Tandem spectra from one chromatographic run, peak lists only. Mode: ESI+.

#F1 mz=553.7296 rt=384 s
143.1048 8
149.0555 26
155.0061 9
173.1316 13
249.1384 10
263.0431 7
263.2017 9
293.2070 8
295.1122 7
326.1111 20
334.0949 100
335.0973 11
337.1016 16
338.1162 8
342.0858 8
375.1487 7
386.6754 8
399.0742 8
400.0691 9
475.1028 8
525.0799 14
536.3711 10

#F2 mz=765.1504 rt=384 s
149.0559 21
337.1012 11
451.0350 31
452.0385 10
453.0343 4
469.0458 100
470.0475 18
471.0485 8

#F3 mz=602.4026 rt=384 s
105.0288 4
149.0552 11
240.2688 7
241.2655 4
245.1325 4
252.2686 14
256.2656 7
268.2612 9
270.1679 4
270.2752 100
271.2778 27
272.2819 4
286.2709 49
287.2738 10
288.2885 96
289.2888 17
311.0718 5
334.0955 10
337.1023 11

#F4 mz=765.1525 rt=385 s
149.0545 19
311.2536 6
337.1007 11
389.0821 5
451.0334 27
452.0396 7
469.0456 100
470.0464 15
471.0446 8

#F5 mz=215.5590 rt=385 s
84.0458 10
105.0275 100
105.0575 22
106.0355 17
114.0839 10
124.9879 7
147.9775 9
154.0089 10
160.9852 55
165.9907 15
173.1290 9
178.8300 6
178.9994 91
179.9980 10
181.9959 8
197.0074 85
198.0144 9
199.0426 11
200.0053 12
201.0418 8
202.0104 19
203.0103 7

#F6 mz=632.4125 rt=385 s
105.0278 5
149.0552 52
150.0558 6
189.1099 5
270.2775 6
279.2368 6
282.2780 30
283.2785 5
300.2871 17
301.2924 8
318.2073 4
318.2979 100
319.3019 29
321.1261 8
337.1031 28

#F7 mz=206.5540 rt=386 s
77.0334 11
84.9544 6
105.0290 100
121.0870 7
124.0821 9
136.0685 8
137.0383 6
137.0909 8
147.9772 18
160.9878 46
161.0484 7
165.9899 7
179.0004 41
179.9769 7
181.0323 11
183.9970 8
185.0040 7
187.0440 6
197.0083 92
198.0155 9
199.0424 14
202.0135 37

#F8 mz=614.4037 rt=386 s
252.2650 11
264.2631 5
280.2598 10
282.2763 100
283.2785 19
300.2859 7

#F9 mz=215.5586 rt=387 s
77.0332 6
105.0305 100
105.0722 7
106.0241 12
117.0028 6
144.9803 9
153.0373 5
160.9862 82
165.9878 6
175.0083 8
178.9977 62
183.9980 7
188.0812 6
197.0070 62
197.0418 9
198.0096 7
202.0132 38
206.0667 8

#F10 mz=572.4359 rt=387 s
105.0297 8
105.0670 4
125.0868 6
133.0814 16
149.0569 20
155.1048 4
163.0770 6
171.0978 5
178.1145 6
227.1259 4
239.1513 6
259.0902 7
261.0322 5
261.1075 58
262.1084 6
313.2734 33
314.2741 10
326.1086 5
337.1007 100
338.1094 8
415.2499 4
525.0778 8

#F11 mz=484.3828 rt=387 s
105.0295 55
149.0561 100
150.0592 17
199.0427 5
225.0584 8
303.0688 6
326.1049 25
327.1066 7
329.0837 18
330.0879 6
355.0984 19
356.1056 5
357.1027 4
459.1274 48
460.1283 18
461.1283 11

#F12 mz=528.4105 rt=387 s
89.0549 11
105.0286 20
133.0830 26
149.0563 30
177.1101 10
215.0223 12
221.1542 9
245.0610 8
263.0782 11
273.2394 9
301.0919 19
302.0958 10
306.0934 10
319.1057 13
334.0965 21
337.2746 13
338.2752 9
352.0019 8
389.0891 11
493.1075 11
525.1723 100
526.1759 84

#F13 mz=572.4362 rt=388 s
133.0816 10
149.0571 14
149.0921 7
177.1122 5
187.1463 4
261.1075 44
262.1123 7
313.2703 15
337.1027 100
338.1071 10
525.0681 4

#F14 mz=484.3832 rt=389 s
89.0541 6
105.0285 43
133.0828 4
149.0561 100
150.0575 12
225.0583 6
269.0788 4
287.0652 5
303.0715 5
321.2259 5
326.1043 24
327.1077 8
329.0842 14
330.0875 6
339.2338 5
355.0998 21
356.1008 8
357.0997 5
357.2450 7
459.1275 45
460.1286 19
461.1285 8

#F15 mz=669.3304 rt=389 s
239.2341 7
247.0823 4
261.0980 6
337.1023 25
338.1046 9
339.1044 4
339.2475 4
353.0765 29
353.2122 4
354.0773 7
355.2140 28
355.2873 8
356.2157 5
359.2132 4
371.2076 4
373.2246 100
374.2286 15
391.2370 46
669.3287 18

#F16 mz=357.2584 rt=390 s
95.0510 4
105.0305 43
123.0742 8
141.0844 4
149.0108 6
149.0523 4
149.1295 5
150.0593 4
155.1575 4
163.0734 27
197.0052 5
199.0476 5
209.1542 4
219.1297 7
234.9927 5
246.1319 4
262.2512 4
267.0479 5
317.2097 4
321.2253 8
339.2342 5
357.2577 100

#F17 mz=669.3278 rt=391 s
233.0781 7
337.1020 100
338.1056 24
339.1087 5
353.0811 8
355.0733 4
373.2226 18
374.2248 4
391.2316 8
667.4426 5

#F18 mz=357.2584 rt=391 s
99.0389 5
105.0277 59
142.0707 5
149.0556 5
153.0897 5
157.0960 5
163.0713 41
165.0894 5
179.0085 5
181.0351 5
197.0379 6
199.0793 7
217.0786 5
231.0800 5
249.0698 6
259.9604 5
305.2227 5
321.2236 18
322.2210 5
331.2292 5
355.2834 7
357.2561 100

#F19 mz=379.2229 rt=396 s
89.0564 5
130.0848 5
136.9262 6
145.0580 6
147.0130 13
149.0272 5
151.1035 5
152.0540 6
156.9835 6
159.0085 6
159.1018 5
174.9842 9
175.0129 100
176.0244 6
179.1457 7
193.0228 14
193.0820 5
269.0649 5
280.1783 5
293.1316 5
337.2042 5
377.1877 5

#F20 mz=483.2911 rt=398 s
98.9805 4
123.1141 6
149.0563 7
155.0049 13
173.0134 7
175.1465 7
187.1442 6
187.1659 4
201.1587 4
217.1551 5
253.1372 100
254.1398 10
313.2700 51
319.1536 5
319.2217 5
481.2630 4

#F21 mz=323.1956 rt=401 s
98.9797 8
109.0004 37
136.9962 100
155.0055 12

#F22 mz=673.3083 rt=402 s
149.0567 9
163.0711 15
345.1781 100
346.1842 10
351.1191 17
352.1229 4

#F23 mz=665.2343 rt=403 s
337.1017 71
338.1047 14
351.1182 100
352.1226 18

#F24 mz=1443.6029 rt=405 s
167.0945 4
407.2773 3
476.2932 3
477.2644 5
496.3484 4
497.3312 3
501.1952 3
519.3191 4
625.3691 4
703.3903 4
756.8837 3
788.6872 4
882.4436 4
927.5756 3
942.4606 6
1002.4894 3
1146.6837 3
1242.6190 3
1439.6394 6
1440.6606 5
1441.6460 3
1443.6022 100

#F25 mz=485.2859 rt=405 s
95.0817 4
98.9804 15
151.0735 4
155.0065 10
173.0172 5
313.2703 100
314.2742 12

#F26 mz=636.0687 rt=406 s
89.0548 33
133.0814 100
134.0886 13
165.0892 16
166.0876 14
177.1101 55
188.0986 15
199.1210 13
221.1340 36
232.1305 17
247.2016 26
265.1626 16
283.1705 20
291.2303 61
292.2319 17
309.1906 11
319.2237 24
337.1017 18
365.1355 13
407.1985 13
451.2253 24
495.2494 17

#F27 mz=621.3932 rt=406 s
89.0537 30
131.0662 33
133.0822 100
144.0720 20
165.0882 31
175.0920 21
177.1084 100
178.1137 17
188.0987 17
209.1167 20
211.1292 16
221.1348 34
232.1271 15
247.2038 55
255.1548 17
283.1735 25
291.2297 45
335.2589 18
337.1018 32
407.2004 23
451.2281 25
495.2512 22

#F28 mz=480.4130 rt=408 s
95.1022 6
109.1198 6
155.0436 5
265.3085 6
308.3610 29
309.3663 7
339.3610 100
340.3647 26
341.3714 4

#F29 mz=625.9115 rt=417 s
89.0547 18
121.0605 12
131.0649 14
133.0813 100
155.0975 8
165.0878 26
175.0919 12
177.1093 59
191.1055 8
193.1183 8
209.1140 12
221.1352 19
247.2025 38
265.1603 11
273.2161 9
283.1693 13
291.2283 82
292.2323 14
317.2454 11
335.2537 12
353.2125 8
407.2016 8

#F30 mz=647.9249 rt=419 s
89.0540 14
121.0600 9
131.0670 23
133.0825 59
147.0788 7
165.0886 21
175.0951 20
177.1093 48
209.1142 8
211.1263 9
221.1348 17
247.2048 22
248.2083 9
273.2173 12
283.1734 9
291.2276 50
292.2290 14
309.1879 10
335.2578 11
337.1026 100
614.3558 15
614.8657 8

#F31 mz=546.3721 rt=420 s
89.0551 20
121.0619 26
133.0820 100
147.0769 12
149.0562 33
163.0723 76
163.1102 12
165.0885 30
177.1075 57
193.0823 21
209.1140 17
221.1359 23
247.2019 74
248.2027 15
273.2176 18
283.1706 20
291.2296 77
292.2363 23
337.1026 37
351.1418 24
407.2006 16
451.2274 17

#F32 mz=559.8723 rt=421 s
89.0533 36
121.0602 40
131.0654 16
133.0816 100
147.0768 22
149.0947 12
165.0886 46
166.0928 9
175.0929 19
177.1083 42
209.1161 10
221.1336 16
235.1292 12
247.2022 72
248.2065 17
273.2198 10
291.2280 64
292.2310 24
309.1862 15
365.1309 10
451.2278 15
543.4767 10

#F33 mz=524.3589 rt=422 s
89.0540 17
105.0279 22
121.0617 24
133.0815 100
147.0780 14
149.0558 13
163.0710 58
165.0860 27
177.1083 66
209.1151 13
221.1355 21
247.2030 62
273.2152 14
291.2288 72
335.2541 15
354.1363 74
355.1368 26
407.2036 13
487.1578 73
488.1612 28
489.1563 15
495.2545 14

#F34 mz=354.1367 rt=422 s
105.0288 100
106.0321 9
163.0724 47
164.0728 4
181.0306 6
199.0419 13
239.0712 5
303.0667 14
325.0901 5
343.0995 13
344.1019 6

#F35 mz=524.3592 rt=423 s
105.0294 34
121.0602 8
133.0814 15
163.0718 70
164.0764 8
165.0878 6
177.1094 11
247.2011 13
291.2281 12
293.1183 11
354.1364 73
355.1370 25
362.1308 6
365.1276 4
383.1292 6
487.1584 100
488.1604 45
489.1577 25

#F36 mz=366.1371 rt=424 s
105.0295 77
106.0290 9
106.0458 4
107.0322 11
108.0384 5
147.1119 5
163.0321 5
163.0736 18
164.0762 9
165.0836 4
175.1065 4
182.9683 4
182.9880 4
216.0280 4
220.0583 5
229.9968 4
241.1346 4
243.0954 26
244.1017 4
265.2712 5
364.1704 7
366.1371 100

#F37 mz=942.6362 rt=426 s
87.0390 17
89.0542 7
131.0652 6
133.0822 38
163.0733 7
165.0896 7
175.0924 10
177.1082 29
219.1209 6
221.1362 12
247.2093 9
248.2067 6
255.1586 9
273.2206 7
291.2285 35
307.1718 8
335.2554 8
353.2113 6
365.1378 11
925.6076 11
926.6177 9
942.6392 100

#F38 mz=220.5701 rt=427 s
77.0325 5
105.0284 100
150.9844 4
151.0173 4
160.9876 14
161.0104 5
163.0732 5
178.9981 18
179.9985 4
184.0056 6
197.0076 32
202.0100 7
215.0199 76
216.0238 5
217.0259 5

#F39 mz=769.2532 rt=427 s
133.0796 4
163.0726 6
291.2285 5
362.1255 7
365.1353 19
366.1367 6
399.1104 11
400.1171 5
427.1051 100
428.1101 18
429.1108 7
445.1140 44
446.1184 12
767.5029 4

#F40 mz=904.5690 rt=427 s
89.0555 4
115.0707 4
133.0793 5
227.1196 3
227.1587 3
231.1535 4
247.2079 3
320.1787 3
365.1342 8
427.3444 6
559.3310 3
561.3221 4
562.2505 4
566.4052 3
584.3545 3
666.3289 3
671.2841 4
709.2104 3
900.6255 8
901.5987 3
901.6492 3
904.5721 100

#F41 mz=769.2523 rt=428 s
163.0731 11
177.1086 5
247.2068 5
291.2286 5
323.0764 4
365.1384 5
399.1090 8
427.1038 100
428.1080 18
429.1105 4
445.1157 50
446.1179 11
767.5073 6

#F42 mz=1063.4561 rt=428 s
365.1373 5
721.3055 100
722.3090 44
723.3160 17
739.3173 37
740.3220 17
741.3262 7
1059.7037 6
1060.7063 7

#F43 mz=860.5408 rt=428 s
91.0801 3
121.0630 3
163.0699 9
177.1075 8
195.0055 3
251.0280 4
292.2358 3
327.2882 8
365.1340 39
366.1413 4
367.1355 4
453.2973 3
473.2614 9
474.2766 3
515.3126 6
516.3073 6
517.2909 30
518.3071 7
519.1295 3
519.2772 5
521.2856 11
860.5381 100

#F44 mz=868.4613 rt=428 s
88.0321 5
106.0470 5
155.0067 9
163.0738 6
242.0389 5
260.0523 6
341.3022 100
342.3041 25
343.3119 5
354.2979 11
365.1322 13
415.2743 5
421.2693 38
422.2739 9
508.3053 24
509.3148 7
526.3120 34
527.3143 10

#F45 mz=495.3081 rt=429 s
93.0622 6
95.0804 8
98.9790 85
105.0284 15
107.0358 5
109.0956 8
111.1100 6
116.9890 7
125.0933 6
147.1113 6
155.0060 100
155.1009 8
163.0738 6
173.0176 14
207.2086 7
209.1939 5
241.2053 5
247.2003 5
353.3045 8
354.3051 6
399.1089 10
493.1187 8

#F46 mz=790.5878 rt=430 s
89.0554 43
117.0860 20
127.1423 16
133.0817 100
177.1086 85
184.0688 21
221.1353 15
227.1238 15
271.2614 14
283.1736 14
298.3051 21
315.2853 24
365.1334 33
445.2323 66
446.2350 29
452.3109 34
773.5627 33
774.5561 14
787.4639 39
788.4655 29
788.5665 15
790.5927 81

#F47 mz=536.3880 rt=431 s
89.0534 25
105.0292 25
133.0822 65
163.0718 86
164.0737 10
165.0859 9
177.1066 27
241.2149 14
283.1680 10
301.1060 47
301.2018 9
313.0903 8
362.1243 100
363.1308 14
372.3109 14
381.0958 20
399.1092 27
503.1348 63
504.1390 31
521.1467 44
522.1432 18
534.3312 12

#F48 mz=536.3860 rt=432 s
89.0561 35
105.0288 20
106.0462 20
117.0865 17
133.0821 100
155.0935 23
163.0714 40
166.0858 13
177.1097 52
178.1144 26
221.1354 29
241.2167 17
289.1612 23
301.1042 21
307.2596 16
309.1864 13
362.1242 56
363.1229 22
503.1342 33
504.1405 21
521.1519 17
522.1533 16

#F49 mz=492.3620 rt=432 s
89.0549 23
111.1128 16
117.0900 9
131.0655 17
133.0814 59
134.0857 12
155.0096 17
155.0930 18
168.1000 8
177.1090 100
178.1101 11
221.1353 17
229.0484 10
239.2335 8
268.2113 8
283.1730 25
289.1568 11
309.1907 18
320.1954 8
333.1853 12
384.2401 10
489.3156 10

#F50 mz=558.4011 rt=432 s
133.0815 100
149.0548 17
163.0704 41
177.1069 53
193.0791 11
221.1343 12
283.1763 20
293.2479 23
307.2574 11
321.2748 16
371.2274 13
405.3776 15
419.3850 17
433.4092 14
435.3514 25
449.3553 26
463.3796 16
477.3886 11
525.4650 22
539.4059 18
543.4733 52
556.4438 17

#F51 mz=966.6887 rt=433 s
89.0541 21
113.1253 9
115.0699 9
117.0868 21
125.1258 9
133.0823 41
161.1123 19
175.0929 9
175.1278 17
177.1065 42
183.2102 10
195.1149 10
221.1322 9
227.2339 14
265.1582 12
315.2864 18
365.1332 9
679.3731 9
949.6620 25
950.6677 14
964.7064 17
966.6900 100

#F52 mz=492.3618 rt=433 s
87.0389 15
89.0553 24
127.1473 11
133.0835 100
134.0832 18
155.0058 59
163.1450 14
177.1098 93
179.1073 15
199.0899 11
210.1172 22
221.1333 64
235.1708 13
239.1470 33
265.1656 12
309.1927 11
315.2873 11
331.1653 15
333.1843 28
371.2310 10
415.2602 17
490.3028 11

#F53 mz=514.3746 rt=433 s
89.0549 18
105.0301 7
113.1275 6
117.0878 9
133.0814 100
134.0889 7
163.0713 18
177.1086 60
178.1191 7
183.2092 6
221.1348 11
239.1444 7
289.1582 10
301.1074 11
315.2852 9
327.2003 14
333.1843 9
337.2019 7
353.2101 8
362.1258 18
495.3924 14
512.4844 6

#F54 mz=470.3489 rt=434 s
87.0395 26
89.0554 33
97.0991 17
133.0823 100
163.0700 20
166.0850 15
175.0937 16
177.1067 50
178.1163 12
195.1211 11
221.1308 11
233.1103 9
239.1507 13
283.1745 21
284.0909 11
309.1923 11
333.1865 10
375.2008 15
377.2088 18
433.1921 9
451.3640 12
454.3247 11

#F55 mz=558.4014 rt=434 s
89.0541 40
105.0292 16
133.0809 100
149.0563 36
163.0690 37
177.1078 96
183.2071 18
221.1322 37
261.1086 48
293.2467 18
321.2757 20
353.2141 16
365.1499 24
371.2222 25
397.2453 16
431.3491 18
433.3934 20
435.3453 20
449.3668 38
463.3730 19
539.4100 19
543.4832 42

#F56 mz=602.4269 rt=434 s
133.0824 12
177.1086 15
261.1081 12
365.1339 100
366.1362 16

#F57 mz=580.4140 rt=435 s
89.0551 26
124.0782 10
125.1284 10
131.0670 13
133.0822 100
161.1139 14
166.0882 17
177.1088 68
183.2071 29
195.1288 11
199.0917 12
219.1232 16
221.1377 46
239.1436 10
241.2115 20
283.1723 25
284.1836 10
315.2892 12
333.1849 10
337.1040 15
353.2085 17
371.2305 11

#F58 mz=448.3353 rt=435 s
85.1014 14
87.0388 27
89.0543 35
95.0793 14
133.0818 100
149.0560 39
151.0706 15
175.0959 19
177.1070 54
183.2099 15
195.0770 32
207.1095 18
221.1328 20
239.0687 36
239.1064 15
263.2328 16
283.0964 52
289.1636 16
340.2085 22
375.2007 15
433.1940 19
437.2332 19

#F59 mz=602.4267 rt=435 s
133.0810 13
177.1087 10
221.1369 8
261.1070 10
301.1377 7
365.1334 100
366.1379 19
385.3526 5

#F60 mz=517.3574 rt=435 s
89.0553 26
91.0550 10
133.0812 100
173.0724 18
175.0934 10
177.1090 53
189.1036 10
261.1248 10
265.1575 13
271.2621 10
283.1688 19
309.1833 11
333.1473 13
333.1870 20
339.2853 10
375.1977 13
416.2507 13
419.2298 10
482.3459 12
514.3025 9
515.3214 28
515.3670 42

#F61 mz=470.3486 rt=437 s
89.0547 14
117.0908 7
127.0754 4
133.0824 100
134.0878 5
166.0868 10
177.1082 43
178.1075 7
183.2091 8
195.1228 4
221.1344 21
222.1335 4
239.1447 6
261.1064 7
283.1776 5
375.1965 4
411.2926 4
451.1954 6
451.3510 4
459.2869 5

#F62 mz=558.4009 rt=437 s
89.0555 21
105.0289 19
117.0880 9
133.0815 88
144.0724 9
149.0554 73
163.0712 100
166.0858 15
175.0912 12
177.1084 89
183.2077 9
193.0815 29
221.1349 35
261.1088 11
261.2194 11
279.2061 9
283.1729 31
309.1837 13
365.1609 22
377.2182 11
459.2828 10
543.4786 10

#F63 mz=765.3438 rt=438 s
365.1327 100
366.1356 21
423.1967 59
424.1987 11

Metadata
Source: Homo sapiens
Mass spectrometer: maXis
Study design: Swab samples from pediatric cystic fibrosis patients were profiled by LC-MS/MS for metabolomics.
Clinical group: pediatric cystic fibrosis
Method: maXis LC-MS/MS
Data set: Pediatric CF samples
Tags: Cystic fibrosis, pediatric
MassIVE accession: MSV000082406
